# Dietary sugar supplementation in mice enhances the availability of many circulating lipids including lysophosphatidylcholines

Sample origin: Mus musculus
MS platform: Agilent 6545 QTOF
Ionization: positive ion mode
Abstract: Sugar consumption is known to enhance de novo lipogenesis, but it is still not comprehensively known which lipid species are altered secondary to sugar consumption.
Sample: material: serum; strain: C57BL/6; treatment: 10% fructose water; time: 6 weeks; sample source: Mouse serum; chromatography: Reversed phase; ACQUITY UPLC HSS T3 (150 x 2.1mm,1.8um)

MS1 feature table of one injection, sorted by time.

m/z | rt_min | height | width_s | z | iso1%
242.9 | 2.40 | 4.4e2 | 25 | - | -
371.2 | 2.40 | 4.3e2 | 4 | - | -
1496.6 | 2.40 | 3.8e2 | 64 | - | -
748.8 | 2.41 | 1.2e3 | 82 | - | -
436.3 | 2.41 | 1.0e3 | 6 | 1 | 30
409.2 | 2.42 | 2.2e3 | 8 | 1 | 25
425.1 | 2.43 | 4.2e2 | 7 | - | -
404.2 | 2.44 | 4.4e2 | 10 | - | -
313.2 | 2.44 | 1.4e3 | 9 | - | -
572.4 | 2.44 | 4.7e2 | 9 | - | -
388.2 | 2.45 | 2.3e3 | 7 | - | -
542.4 | 2.45 | 1.0e3 | 10 | - | -
431.2 | 2.46 | 1.1e3 | 8 | 1 | 30
394.3 | 2.46 | 3.6e2 | 6 | - | -
357.2 | 2.47 | 4.5e2 | 3 | - | -
379.2 | 2.48 | 1.9e3 | 7 | 1 | 32
331.1 | 2.48 | 1.3e3 | 6 | - | -
370.2 | 2.48 | 4.2e2 | 8 | - | -
444.3 | 2.49 | 5.2e2 | 7 | - | -
269.2 | 2.49 | 4.4e2 | 9 | - | -
357.3 | 2.49 | 4.1e2 | 4 | - | -
543.4 | 2.49 | 3.9e2 | 7 | - | -
265.2 | 2.49 | 3.7e2 | 3 | - | -
386.2 | 2.49 | 5.4e2 | 8 | - | -
1144.7 | 2.49 | 5.1e2 | 118 | - | -
297.2 | 2.50 | 1.2e3 | 14 | - | -
394.8 | 2.50 | 6.9e2 | 5 | - | -
446.0 | 2.50 | 4.1e2 | 6 | - | -
291.2 | 2.50 | 3.9e2 | 8 | - | -
369.2 | 2.51 | 1.3e3 | 9 | - | -
668.0 | 2.51 | 5.5e2 | 32 | - | -
786.5 | 2.51 | 5.2e2 | 9 | - | -
456.3 | 2.52 | 1.5e3 | 8 | 1 | 31
470.3 | 2.52 | 4.3e2 | 6 | - | -
455.4 | 2.52 | 4.2e2 | 8 | - | -
393.8 | 2.53 | 1.0e3 | 6 | - | -
394.3 | 2.53 | 5.2e2 | 10 | - | -
760.5 | 2.53 | 3.6e2 | 18 | - | -
279.2 | 2.54 | 5.9e2 | 18 | - | -
1474.7 | 2.54 | 3.8e2 | 47 | - | -
405.1 | 2.54 | 6.1e2 | 6 | - | -
788.5 | 2.54 | 4.8e2 | 4 | - | -
251.1 | 2.55 | 8.6e2 | 6 | - | -
371.3 | 2.55 | 4.3e2 | 6 | - | -
323.1 | 2.56 | 8.3e2 | 7 | - | -
473.4 | 2.57 | 2.5e3 | 9 | 1 | 37
186.2 | 2.57 | 6.7e2 | 6 | - | -
501.4 | 2.58 | 2.2e3 | 9 | 1 | 35
370.3 | 2.58 | 1.6e3 | 8 | - | -
256.3 | 2.58 | 6.8e2 | 16 | - | -
221.1 | 2.58 | 4.6e2 | 2 | - | -
251.2 | 2.58 | 8.7e2 | 8 | - | -
1276.7 | 2.58 | 5.7e2 | 114 | - | -
334.3 | 2.58 | 5.5e2 | 8 | - | -
295.2 | 2.59 | 1.0e3 | 10 | - | -
231.2 | 2.63 | 1.2e3 | 5 | - | -
568.3 | 2.63 | 6.5e2 | 10 | - | -
390.9 | 2.63 | 3.5e2 | 5 | - | -
237.2 | 2.65 | 3.9e2 | 6 | - | -
414.3 | 2.66 | 4.5e2 | 9 | - | -
219.1 | 2.70 | 8.1e2 | 7 | - | -
403.3 | 2.70 | 3.7e2 | 6 | - | -
230.2 | 2.71 | 1.8e3 | 9 | 1 | 18
726.8 | 2.71 | 1.2e3 | 118 | - | -
534.3 | 2.71 | 4.5e2 | 6 | - | -
675.5 | 2.72 | 4.6e2 | 4 | - | -
447.2 | 2.72 | 4.5e2 | 6 | - | -
674.5 | 2.74 | 1.0e3 | 10 | - | -
588.8 | 2.74 | 3.5e2 | 6 | - | -
528.9 | 2.75 | 8.2e2 | 79 | - | -
600.4 | 2.75 | 6.6e2 | 11 | - | -
249.1 | 2.75 | 5.3e2 | 8 | - | -
309.3 | 2.76 | 3.4e2 | 3 | - | -
313.1 | 2.77 | 1.0e3 | 7 | - | -
281.2 | 2.78 | 8.7e2 | 2 | - | -
470.3 | 2.78 | 2.3e3 | 8 | 1 | 35
386.2 | 2.79 | 8.6e2 | 7 | - | -
720.4 | 2.80 | 5.4e2 | 7 | - | -
413.2 | 2.80 | 4.3e2 | 7 | - | -
741.5 | 2.81 | 6.2e2 | 6 | - | -
410.2 | 2.81 | 5.1e2 | 7 | - | -
742.0 | 2.81 | 4.4e2 | 9 | - | -
779.5 | 2.81 | 3.8e2 | 6 | - | -
328.1 | 2.82 | 9.0e2 | 7 | - | -
370.2 | 2.82 | 8.5e2 | 8 | - | -
757.5 | 2.82 | 4.7e2 | 8 | - | -
299.2 | 2.82 | 4.4e2 | 6 | - | -
719.4 | 2.83 | 8.9e2 | 10 | - | -
1122.7 | 2.83 | 7.6e2 | 59 | - | -
323.1 | 2.83 | 1.1e3 | 6 | - | -
736.0 | 2.83 | 5.8e2 | 7 | - | -
251.1 | 2.84 | 1.1e3 | 8 | - | -
720.0 | 2.84 | 9.7e2 | 7 | - | -
698.4 | 2.84 | 5.1e2 | 12 | - | -
319.2 | 2.84 | 4.0e2 | 5 | - | -
735.5 | 2.85 | 6.2e2 | 8 | - | -
697.9 | 2.88 | 1.0e3 | 10 | - | -
697.4 | 2.88 | 1.3e3 | 10 | - | -
714.0 | 2.88 | 7.3e2 | 6 | - | -
286.3 | 2.88 | 4.2e2 | 5 | - | -
